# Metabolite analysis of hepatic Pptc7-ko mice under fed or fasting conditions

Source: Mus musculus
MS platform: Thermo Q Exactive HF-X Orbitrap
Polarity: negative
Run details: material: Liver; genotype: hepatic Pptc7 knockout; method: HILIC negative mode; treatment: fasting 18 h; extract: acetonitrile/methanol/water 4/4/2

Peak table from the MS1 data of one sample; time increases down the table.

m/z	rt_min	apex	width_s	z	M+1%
227.202	22.26	1.1e6	44	1	18
437.858	22.26	7.0e5	20	-	-
241.217	22.26	6.5e5	36	-	-
101.060	22.28	1.5e6	23	-	-
140.985	22.28	8.2e5	10	-	-
84.950	22.29	3.7e6	15	-	-
281.249	22.29	2.1e6	54	-	-
310.548	22.29	1.6e6	23	-	-
297.244	22.29	6.1e5	26	-	-
124.001	22.30	2.7e6	27	-	-
116.025	22.30	1.7e6	35	-	-
279.233	22.30	9.0e5	71	-	-
457.230	22.30	8.1e5	12	1	32
158.911	22.30	7.5e5	51	-	-
269.212	22.30	5.6e5	54	-	-
351.221	22.31	2.6e6	28	-	-
284.268	22.32	3.7e6	50	-	-
135.970	22.32	2.8e6	8	-	-
379.252	22.32	1.9e6	28	-	-
98.948	22.32	8.7e5	44	-	-
269.249	22.32	6.4e5	45	-	-
129.055	22.32	6.3e5	57	-	-
73.028	22.33	2.9e6	8	-	-
429.198	22.35	1.0e6	25	-	-
143.107	22.35	6.1e5	53	-	-
171.138	22.35	6.1e5	47	-	-
101.060	22.36	1.5e6	28	-	-
253.218	22.36	7.5e5	38	-	-
157.123	22.37	8.7e5	51	-	-
135.019	22.37	6.1e5	69	-	-
233.152	22.41	1.9e6	15	-	-
155.124	22.41	1.1e6	17	-	-
311.253	22.41	9.4e5	14	-	-
293.212	22.41	8.8e5	15	-	-
73.029	22.43	3.4e6	25	-	-
248.973	22.44	2.3e6	54	-	-
314.874	22.48	2.5e6	57	-	-
232.993	22.48	5.8e5	5	-	-
140.908	22.49	7.6e5	18	-	-
146.850	22.49	7.5e5	18	-	-
141.123	22.49	6.9e5	15	-	-
147.079	22.49	6.6e5	16	-	-
106.980	22.49	6.3e5	53	-	-
135.970	22.50	2.7e6	38	-	-
84.950	22.51	3.9e6	8	-	-
162.982	22.51	2.2e6	67	-	-
85.003	22.52	1.7e6	41	-	-
112.051	22.60	1.3e6	9	-	-
76.969	22.60	6.5e5	26	-	-
84.950	22.61	3.4e6	2	-	-
140.985	22.61	6.5e5	13	-	-
93.009	22.63	1.7e6	52	-	-
124.006	22.71	2.0e6	10	-	-
116.025	22.74	1.5e6	7	-	-
91.029	22.74	1.2e6	13	-	-
83.024	22.74	6.2e5	56	-	-
116.928	22.75	5.0e6	56	-	-
84.950	22.75	3.5e6	13	-	-
85.003	22.76	1.7e6	15	-	-
116.934	22.76	1.3e6	38	-	-
124.001	22.77	3.7e6	41	-	-
114.935	22.77	2.7e6	52	-	-
117.928	22.77	7.3e5	30	-	-
232.860	22.77	6.2e5	10	-	-
73.029	22.79	2.4e6	13	-	-
119.975	22.79	6.8e5	36	-	-
516.811	22.81	1.4e6	37	-	-
337.236	22.81	1.3e6	44	-	-
594.788	22.81	1.2e6	38	-	-
315.873	22.81	6.8e5	46	-	-
128.035	22.82	1.6e6	15	1	8
365.267	22.82	9.8e5	45	-	-
148.969	22.83	8.9e5	45	-	-
414.887	22.84	2.3e6	26	1	22
254.907	22.84	1.7e6	51	-	-
456.844	22.84	1.2e6	18	1	29
116.025	22.85	1.7e6	7	-	-
231.943	22.85	6.6e5	29	-	-
374.949	22.86	5.8e5	44	-	-
142.020	22.87	3.1e6	46	-	-
93.009	22.87	1.4e6	9	-	-
475.854	22.87	6.2e5	18	-	-
418.914	22.87	5.5e5	13	-	-
140.908	22.88	8.9e5	7	-	-
146.850	22.88	8.4e5	8	-	-
336.964	22.89	5.7e5	16	-	-
254.961	22.90	3.8e6	29	-	-
396.931	22.90	1.4e6	15	1	22
162.939	22.90	1.2e6	52	-	-
534.821	22.90	1.0e6	33	-	-
654.809	22.90	6.1e5	18	-	-
474.854	22.91	2.2e6	29	-	-
336.910	22.91	1.8e6	18	-	-
244.897	22.91	1.2e6	12	-	-
102.019	22.92	8.2e5	31	-	-
209.949	22.92	5.7e5	12	-	-
174.001	22.92	5.7e5	13	-	-
116.934	22.93	1.2e6	11	-	-
147.962	22.93	6.0e5	35	-	-
276.943	22.93	5.7e5	15	-	-
